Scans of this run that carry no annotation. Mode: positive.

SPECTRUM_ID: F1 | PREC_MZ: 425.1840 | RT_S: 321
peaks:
58.960  5
98.976  7
100.988  5
112.989  17
131.000  100
132.001  5
134.995  6
149.011  46
151.008  5
167.021  9
204.977  4
223.045  5
269.934  4
295.086  4
312.946  6
321.137  7
329.954  4
331.947  10
349.967  5
393.981  5
395.966  5
413.972  4
415.972  6

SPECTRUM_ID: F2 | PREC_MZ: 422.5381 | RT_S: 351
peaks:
98.977  10
100.988  6
112.989  11
131.000  100
149.011  65
151.012  6
167.021  11
287.945  7
351.959  7
373.961  8
393.965  10
413.975  7
415.975  10

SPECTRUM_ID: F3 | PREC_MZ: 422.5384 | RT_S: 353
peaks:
82.983  8
98.973  10
100.991  6
112.988  14
131.000  100
149.009  49
167.021  12
393.968  7
413.967  6
415.967  7

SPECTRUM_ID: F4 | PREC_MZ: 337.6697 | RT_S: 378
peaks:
131.000  76
149.010  41
151.006  100
167.022  12
169.018  17
184.072  10
244.992  20
263.005  18

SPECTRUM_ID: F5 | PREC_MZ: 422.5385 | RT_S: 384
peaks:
98.973  12
112.989  22
131.000  100
132.002  8
149.010  45
167.021  9
223.048  6
329.962  7
333.952  7
393.966  10
413.981  8
415.965  8

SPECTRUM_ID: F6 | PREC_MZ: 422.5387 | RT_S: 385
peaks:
58.960  12
112.989  13
116.982  12
131.000  100
149.009  36
297.995  8
318.992  9
393.976  11
413.971  9

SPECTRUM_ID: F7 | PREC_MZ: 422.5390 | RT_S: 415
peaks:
98.973  7
112.988  8
131.000  100
149.011  62
151.008  7
257.139  10
275.152  13
331.180  43
349.191  20

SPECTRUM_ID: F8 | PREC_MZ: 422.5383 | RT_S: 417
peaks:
112.991  8
131.001  100
149.010  62
167.019  12
331.178  16

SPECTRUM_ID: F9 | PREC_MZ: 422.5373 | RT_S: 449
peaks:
131.000  100
149.008  42
167.020  22
393.966  13

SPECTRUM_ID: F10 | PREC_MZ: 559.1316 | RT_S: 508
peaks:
209.027  1
223.063  4
224.063  3
225.063  4
227.038  3
268.993  2
281.048  2
283.051  3
285.003  2
287.005  1
299.063  3
300.063  2
301.051  3
355.051  1
357.067  4
358.072  4
373.100  1
559.132  100

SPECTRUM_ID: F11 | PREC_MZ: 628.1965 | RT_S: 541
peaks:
73.046  4
149.043  5
167.055  3
207.030  8
209.026  3
223.063  49
224.064  10
225.041  13
226.039  5
266.996  14
281.052  21
282.051  4
283.046  4
285.009  24
286.011  5
297.080  5
299.062  29
300.058  11
301.054  3
341.018  12
355.069  100
356.070  30
357.067  17
358.058  5
359.026  21
360.025  7
361.018  5
371.101  19
372.103  6
373.085  4
429.089  6
430.085  3
445.119  4

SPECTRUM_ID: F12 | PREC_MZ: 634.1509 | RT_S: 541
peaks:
223.060  4
224.067  3
225.060  4
285.010  3
299.063  4
356.074  6
357.066  6
358.066  7
359.053  3
361.031  3
634.152  100

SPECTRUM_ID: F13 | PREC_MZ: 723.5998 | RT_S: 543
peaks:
184.070  1
723.602  100

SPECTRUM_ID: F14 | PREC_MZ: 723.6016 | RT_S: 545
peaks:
184.072  3
284.818  2
361.277  1
529.031  1
723.601  100

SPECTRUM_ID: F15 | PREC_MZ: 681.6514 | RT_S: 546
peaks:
100.111  6
364.357  18
381.383  100
382.387  24
383.389  4
645.630  83
646.632  38
647.637  11
663.641  8
664.644  4
681.651  3

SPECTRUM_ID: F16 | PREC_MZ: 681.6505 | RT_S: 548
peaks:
100.111  9
364.358  23
365.362  3
381.384  100
382.387  28
645.631  68
646.635  35
647.636  8
663.640  6

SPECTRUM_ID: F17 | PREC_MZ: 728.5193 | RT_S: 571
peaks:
146.981  55
184.072  100
185.076  6
384.325  4
523.473  24
524.473  8
545.455  26
546.458  7
669.449  27
670.446  10
728.523  54

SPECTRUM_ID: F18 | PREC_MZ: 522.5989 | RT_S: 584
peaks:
190.900  3
522.597  100

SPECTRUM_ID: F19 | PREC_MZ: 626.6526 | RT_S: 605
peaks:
190.902  10
351.961  4
457.996  4
475.992  6
477.005  6
477.995  4
478.985  7
539.997  5
541.009  12
542.014  14
559.038  6
623.031  100
624.032  67
625.034  13

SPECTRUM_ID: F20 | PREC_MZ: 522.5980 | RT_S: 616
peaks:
190.903  21
191.897  5
522.598  100

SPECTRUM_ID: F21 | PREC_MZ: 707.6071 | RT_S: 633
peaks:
184.072  16
190.899  9
707.606  100

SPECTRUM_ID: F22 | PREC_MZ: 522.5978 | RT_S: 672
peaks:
80.948  5
129.988  6
132.985  4
158.962  13
190.901  10
226.949  4
522.597  100

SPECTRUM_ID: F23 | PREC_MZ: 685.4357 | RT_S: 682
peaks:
90.975  1
190.901  1
216.921  2
222.985  1
226.955  1
685.436  100

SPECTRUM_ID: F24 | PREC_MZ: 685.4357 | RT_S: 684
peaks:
158.958  2
190.901  1
216.923  1
226.949  1
609.383  1
683.438  1
685.437  100

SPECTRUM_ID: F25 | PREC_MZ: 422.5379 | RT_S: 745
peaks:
98.973  11
112.990  13
131.000  100
134.992  10
149.010  36
269.939  10
331.952  10
413.979  12

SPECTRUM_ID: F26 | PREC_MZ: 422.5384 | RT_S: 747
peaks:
98.973  12
112.989  11
130.999  100
149.010  67
167.021  9

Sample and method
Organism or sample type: Mus musculus
MS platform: maXis
Preparation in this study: Standard methanol extraction; Bruker maXis Impact, C18 reversed-phase UHPLC, positive-mode LC-MS/MS, 12 min gradient, 5 uL injection.
Study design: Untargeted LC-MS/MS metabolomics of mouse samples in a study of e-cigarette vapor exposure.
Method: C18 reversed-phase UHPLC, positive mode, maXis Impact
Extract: methanol
Data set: SEED - - E-cig
